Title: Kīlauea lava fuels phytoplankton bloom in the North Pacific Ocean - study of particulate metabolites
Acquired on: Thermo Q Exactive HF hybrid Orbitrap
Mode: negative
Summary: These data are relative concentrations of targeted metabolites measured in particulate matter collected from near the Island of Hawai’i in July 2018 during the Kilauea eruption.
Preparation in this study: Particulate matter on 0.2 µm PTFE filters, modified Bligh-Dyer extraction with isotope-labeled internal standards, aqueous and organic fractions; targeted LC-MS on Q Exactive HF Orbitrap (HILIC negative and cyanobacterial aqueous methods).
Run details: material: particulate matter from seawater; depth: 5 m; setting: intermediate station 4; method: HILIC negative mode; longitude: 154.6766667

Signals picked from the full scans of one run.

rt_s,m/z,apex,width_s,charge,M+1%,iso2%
387,60.9672,3.2e5,11,-,-,-
387,268.9465,2.3e5,25,-,-,-
387,154.0865,1.2e5,52,-,-,-
388,95.9831,2.1e5,25,-,-,-
389,227.7919,1.0e5,7,-,-,-
390,194.9396,1.9e5,49,-,-,-
390,101.0233,7.1e4,35,-,-,-
391,83.0240,3.6e5,6,-,-,-
391,195.9055,2.5e5,69,-,-,-
391,109.0397,2.2e5,7,-,-,-
391,132.0558,1.6e5,7,-,-,-
391,61.0099,1.1e5,15,-,-,-
391,261.1094,9.1e4,9,-,-,-
391,212.8721,5.7e4,13,-,-,-
393,206.1630,1.0e5,8,-,-,-
394,227.7889,1.4e5,38,-,-,-
394,348.8699,1.4e5,30,-,-,-
394,235.9538,1.3e5,23,-,-,-
394,140.0708,5.5e4,6,-,-,-
395,215.0922,9.3e4,47,-,-,-
395,311.1693,8.9e4,7,-,-,-
395,426.8391,7.8e4,21,-,-,-
395,117.0184,5.9e4,9,-,-,-
396,134.9723,8.4e4,32,-,-,-
396,428.8377,7.5e4,25,-,-,-
397,61.0273,1.8e5,16,-,-,-
397,233.1547,6.4e4,6,-,-,-
397,184.0069,5.9e4,16,-,-,-
398,82.0399,9.7e4,10,-,-,-
399,61.0267,1.9e5,20,-,-,-
399,61.0088,1.1e5,42,-,-,-
399,226.1085,9.1e4,8,-,-,-
400,61.1145,3.7e5,7,-,-,-
400,61.0049,1.2e5,24,-,-,-
400,87.0076,7.8e4,18,-,-,-
400,128.0344,7.4e4,10,-,-,-
400,226.0833,7.9e4,10,-,-,-
400,137.0268,6.7e4,6,-,-,-
400,214.8325,6.0e4,11,-,-,-
401,115.0391,8.6e4,27,-,-,-
401,156.0659,6.6e4,14,-,-,-
402,91.0290,1.2e5,8,-,-,-
402,107.9332,8.4e4,8,-,-,-
403,79.9562,3.7e5,29,-,-,-
404,238.1087,1.1e5,57,-,-,-
404,63.9996,7.1e4,10,-,-,-
404,134.8641,5.7e4,13,-,-,-
405,60.9670,2.1e5,15,-,-,-
405,210.9316,6.4e4,7,-,-,-
406,325.1847,5.1e4,9,-,-,-
407,61.0104,8.0e4,8,-,-,-
407,163.0608,5.9e4,6,-,-,-
408,78.9177,3.2e5,158,-,-,-
408,132.8670,9.3e4,21,-,-,-
409,426.8392,8.9e4,15,-,-,-
409,343.0643,6.7e4,8,-,-,-
409,134.8937,6.6e4,7,-,-,-
409,165.0186,4.8e4,6,-,-,-
410,61.0270,2.0e5,7,-,-,-
410,362.0023,6.6e4,10,-,-,-
411,98.0236,8.1e4,16,-,-,-
411,136.9359,6.5e4,6,-,-,-
411,78.9657,1.4e5,34,-,-,-
411,115.0391,7.6e4,17,-,-,-
411,212.8346,6.3e4,4,-,-,-
412,61.1146,3.0e5,5,-,-,-
413,96.9590,2.7e5,132,-,-,-
413,283.6296,7.5e4,15,-,-,-
414,109.0397,2.9e5,5,-,-,-
414,226.1084,8.4e4,16,-,-,-
415,214.0810,2.7e5,18,-,-,-
415,169.0170,1.1e5,26,-,-,-
415,71.0126,8.4e4,14,-,-,-
415,170.0816,8.3e4,8,-,-,-
417,140.9854,3.7e5,19,-,-,-
417,283.1304,3.5e5,20,-,-,-
418,61.0170,3.6e5,11,-,-,-
418,96.9764,3.3e5,49,-,-,-
418,60.9566,1.8e5,12,-,-,-
418,261.1095,1.1e5,23,-,-,-
418,117.0184,7.4e4,36,-,-,-
418,165.0397,6.9e4,7,-,-,-
418,233.1546,5.8e4,7,-,-,-
419,60.9739,1.4e5,8,-,-,-
419,87.0076,6.3e4,11,-,-,-
419,129.0548,6.1e4,6,-,-,-
420,211.2819,5.8e4,17,-,-,-
421,168.0495,2.6e5,133,-,-,-
421,61.0039,9.7e4,10,-,-,-
421,127.8964,9.2e4,17,-,-,-
422,355.0986,1.0e5,47,-,-,-
422,88.0029,8.0e4,23,-,-,-
422,112.9846,5.7e4,8,-,-,-
423,60.9570,1.7e5,16,-,-,-
424,237.8713,9.6e4,40,-,-,-
424,228.0702,8.1e4,29,-,-,-
424,473.2832,7.1e4,13,-,-,-
424,242.8732,5.6e4,13,-,-,-
425,137.9397,9.8e4,23,-,-,-
425,233.1546,8.6e4,8,-,-,-
425,242.1037,8.2e4,9,-,-,-
426,60.9787,8.9e4,13,-,-,-
427,61.0170,3.0e5,15,-,-,-
427,212.8345,8.5e4,18,-,-,-
427,118.9259,7.2e4,28,-,-,-
428,60.9672,2.6e5,9,-,-,-
428,130.0865,2.3e5,18,-,-,-
428,210.9317,9.4e4,9,-,-,-
428,196.9031,6.7e4,15,-,-,-
429,61.0271,1.8e5,18,-,-,-
429,180.0522,1.6e5,15,-,-,-
430,292.8920,1.7e5,20,-,-,-
431,60.8695,3.5e5,7,-,-,-
431,152.0015,1.9e5,25,-,-,-
431,272.8837,1.5e5,13,-,-,-
431,233.9243,8.4e4,12,-,-,-
431,134.9722,6.9e4,22,-,-,-
432,61.1146,3.8e5,7,-,-,-
432,232.9247,3.5e5,28,-,-,-
432,192.9109,1.1e5,35,-,-,-
432,103.9978,7.2e4,21,-,-,-
432,362.0022,7.0e4,15,-,-,-
433,227.7871,1.3e5,47,-,-,-
433,310.9026,1.2e5,16,-,-,-
433,101.0233,9.9e4,11,-,-,-
433,63.9996,8.3e4,7,-,-,-
433,426.8394,7.1e4,18,-,-,-
434,208.9343,1.8e5,24,-,-,-
434,98.0236,8.8e4,12,-,-,-
434,150.9374,7.2e4,17,-,-,-
434,184.0069,5.5e4,11,-,-,-
435,199.1700,8.1e4,16,-,-,-
436,61.0093,1.2e5,21,-,-,-
436,136.9359,7.8e4,23,-,-,-
436,134.9597,6.7e4,15,-,-,-
436,157.0499,4.8e4,7,-,-,-
437,164.0347,1.9e5,27,-,-,-
437,343.0640,1.2e5,28,-,-,-
437,107.0353,1.0e5,6,-,-,-
437,187.0609,7.7e4,19,-,-,-
437,88.0029,7.3e4,16,-,-,-
437,211.2819,6.7e4,22,-,-,-
437,96.9686,6.1e4,6,-,-,-
438,127.8964,9.6e4,19,-,-,-
438,233.1549,7.0e4,5,-,-,-
439,60.8698,3.6e5,4,-,-,-
439,214.0808,2.8e5,11,-,-,-
439,229.1444,2.1e5,11,-,-,-
439,238.8701,1.2e5,20,-,-,-
439,280.2651,5.4e4,10,-,-,-
440,227.2015,8.0e4,19,-,-,-
441,338.9100,1.0e5,14,-,-,-
441,238.1087,1.0e5,16,-,-,-
442,87.0076,5.8e4,12,-,-,-
443,226.1085,7.5e4,13,-,-,-
443,88.0393,7.1e4,16,-,-,-
444,83.0239,2.6e5,6,-,-,-
444,215.1287,1.8e5,15,-,-,-
444,109.0397,1.5e5,10,-,-,-
444,170.1010,7.7e4,16,-,-,-
444,112.9982,6.7e4,11,-,-,-
444,96.9686,5.6e4,5,-,-,-
444,250.1453,5.7e4,6,-,-,-
445,240.8709,1.4e5,142,-,-,-
445,195.0819,1.1e5,14,-,-,-
446,60.8695,3.6e5,6,-,-,-
446,91.0290,1.7e5,5,-,-,-
446,134.8644,7.8e4,7,-,-,-
446,118.0500,5.5e4,6,-,-,-
447,61.9980,1.0e5,7,-,-,-
447,214.8325,7.9e4,43,-,-,-
447,115.0391,6.5e4,8,-,-,-
448,178.0716,2.2e5,17,-,-,-
448,60.9741,1.3e5,37,-,-,-
448,132.8670,8.2e4,30,-,-,-
449,214.0801,2.5e5,16,-,-,-
449,256.0863,1.6e5,39,-,-,-
449,161.0449,1.4e5,11,-,-,-
449,119.0339,1.2e5,7,-,-,-
450,215.0922,9.0e4,20,-,-,-
450,188.0924,7.3e4,17,-,-,-
450,95.9750,5.4e4,14,-,-,-
451,131.0834,2.7e5,16,-,-,-
452,160.0609,2.7e5,6,-,-,-
452,233.1544,7.5e4,10,-,-,-
452,428.8373,7.0e4,9,-,-,-
453,159.0768,1.3e5,10,-,-,-
453,60.9784,9.2e4,12,-,-,-
453,266.0898,6.7e4,11,-,-,-
454,60.9797,1.0e5,17,-,-,-
455,235.9539,8.5e4,7,-,-,-
457,227.2013,1.0e5,9,-,-,-
457,165.0399,8.3e4,28,-,-,-
458,214.0804,2.9e5,21,-,-,-
458,95.9831,2.7e5,13,-,-,-
458,128.9929,1.3e5,17,-,-,-
458,283.6296,9.4e4,55,-,-,-
458,314.0356,8.5e4,5,-,-,-
459,298.9570,3.2e5,25,-,-,-
459,125.9898,1.4e5,33,-,-,-
